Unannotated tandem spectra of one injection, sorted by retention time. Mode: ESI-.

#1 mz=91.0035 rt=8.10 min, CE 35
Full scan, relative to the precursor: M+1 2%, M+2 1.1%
large (over 30%): [55.028; 88.413; 60.086; 78.617; 68.262]

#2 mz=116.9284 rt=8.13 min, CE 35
small (up to 5%): [100.926]
medium (5 to 30%): [73.029]
large (over 30%): [99.925; 116.928]

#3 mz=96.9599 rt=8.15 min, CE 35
small (up to 5%): [54.047]
large (over 30%): [96.960; 79.957; 78.959]

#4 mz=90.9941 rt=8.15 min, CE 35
large (over 30%): [72.853; 51.128; 52.779; 56.070; 51.478; 78.551]

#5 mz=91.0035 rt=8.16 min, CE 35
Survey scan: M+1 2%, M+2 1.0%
large (over 30%): [53.175; 82.846; 54.764; 79.567; 53.003; 63.097; 66.999; 86.888; 61.764; 57.498]

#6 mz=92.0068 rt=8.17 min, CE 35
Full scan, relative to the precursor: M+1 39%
large (over 30%): [57.149; 90.229; 54.796; 60.473; 74.241; 74.838]

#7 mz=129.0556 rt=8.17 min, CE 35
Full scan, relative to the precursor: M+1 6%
small (up to 5%): [101.083; 74.007]
medium (5 to 30%): [97.931; 61.988; 85.029]
large (over 30%): [98.939]

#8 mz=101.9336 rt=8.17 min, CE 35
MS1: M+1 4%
large (over 30%): [55.067; 71.070; 82.020; 65.983]

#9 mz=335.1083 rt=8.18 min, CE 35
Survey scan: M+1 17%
large (over 30%): [243.880; 261.890; 100.933; 63.080; 198.239; 57.986]

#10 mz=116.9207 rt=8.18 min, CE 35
small (up to 5%): [100.926; 71.050; 59.014]
medium (5 to 30%): [73.029]
large (over 30%): [99.925]

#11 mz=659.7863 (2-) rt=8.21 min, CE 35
medium (5 to 30%): [87.056; 113.072; 96.009; 181.098; 164.071; 762.355; 122.894]
large (over 30%): [173.535; 129.067; 173.545]

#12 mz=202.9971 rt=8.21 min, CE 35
medium (5 to 30%): [130.873; 125.853; 197.061]
large (over 30%): [123.045; 170.999; 108.021; 79.957]

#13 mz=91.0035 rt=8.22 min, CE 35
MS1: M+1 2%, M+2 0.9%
large (over 30%): [65.655; 81.157; 87.013; 83.041; 89.252; 78.881; 70.708; 84.537; 56.307; 78.780]

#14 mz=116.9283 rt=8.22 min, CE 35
small (up to 5%): [100.926; 71.050]
medium (5 to 30%): [73.029]
large (over 30%): [99.925; 116.928]

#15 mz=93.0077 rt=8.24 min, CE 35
large (over 30%): [59.351; 54.592; 54.475; 84.306; 65.039; 78.595; 79.080; 62.521]

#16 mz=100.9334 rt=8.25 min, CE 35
medium (5 to 30%): [92.984]
large (over 30%): [100.933; 83.931]

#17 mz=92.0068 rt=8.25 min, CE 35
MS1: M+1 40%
large (over 30%): [72.033; 62.685; 58.147]

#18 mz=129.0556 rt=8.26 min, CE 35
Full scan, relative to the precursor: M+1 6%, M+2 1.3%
small (up to 5%): [61.988; 85.029; 129.056; 75.934]
medium (5 to 30%): [97.931]
large (over 30%): [98.939]

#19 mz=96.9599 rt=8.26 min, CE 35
large (over 30%): [96.960; 78.959; 79.957]

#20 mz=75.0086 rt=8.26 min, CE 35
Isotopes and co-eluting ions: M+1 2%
large (over 30%): [75.008]

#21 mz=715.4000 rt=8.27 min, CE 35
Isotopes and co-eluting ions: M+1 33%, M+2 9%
large (over 30%): [130.087; 715.397; 184.072; 229.131; 399.237; 228.172; 157.135; 611.001; 218.982; 95.854]

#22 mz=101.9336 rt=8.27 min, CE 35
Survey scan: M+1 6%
large (over 30%): [56.931; 98.079; 101.933]

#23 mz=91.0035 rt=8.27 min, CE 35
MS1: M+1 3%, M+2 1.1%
large (over 30%): [55.721; 86.040; 55.385; 61.447; 70.154; 55.332]

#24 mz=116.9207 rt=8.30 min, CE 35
small (up to 5%): [73.029; 100.926]
large (over 30%): [99.925]

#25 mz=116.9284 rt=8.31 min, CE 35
small (up to 5%): [73.029; 100.926; 59.014]
large (over 30%): [99.926; 116.928]

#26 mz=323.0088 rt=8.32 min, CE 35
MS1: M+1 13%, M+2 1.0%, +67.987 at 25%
small (up to 5%): [144.982; 160.976; 121.029; 121.066; 268.281]
medium (5 to 30%): [118.966; 193.051]
large (over 30%): [146.961; 174.992; 146.997]

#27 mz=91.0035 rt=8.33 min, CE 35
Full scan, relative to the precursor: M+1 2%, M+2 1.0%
large (over 30%): [51.891; 74.091; 62.585; 73.541; 81.044; 73.487]

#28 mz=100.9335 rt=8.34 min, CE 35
medium (5 to 30%): [95.322; 72.014]
large (over 30%): [100.933]

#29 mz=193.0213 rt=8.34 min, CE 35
small (up to 5%): [107.050; 147.045; 134.037]
medium (5 to 30%): [147.008; 119.050; 149.060; 75.024; 102.933]
large (over 30%): [121.029; 121.066]

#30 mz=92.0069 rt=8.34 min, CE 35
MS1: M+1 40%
large (over 30%): [78.355; 82.936; 54.916; 88.863; 78.454; 66.650; 62.567; 86.674]

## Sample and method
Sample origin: Homo sapiens
Acquired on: Thermo Fusion Tribrid Orbitrap
Material: colon biopsy
Clinical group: ulcerative colitis
Treatment: before FMT-AID
This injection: factor: Pre-FMT; chromatography: Reversed phase; ACQUITY UPLC CSH C18 (100 x 1 mm, 1.7 um); sample source: Biopsy
Dataset: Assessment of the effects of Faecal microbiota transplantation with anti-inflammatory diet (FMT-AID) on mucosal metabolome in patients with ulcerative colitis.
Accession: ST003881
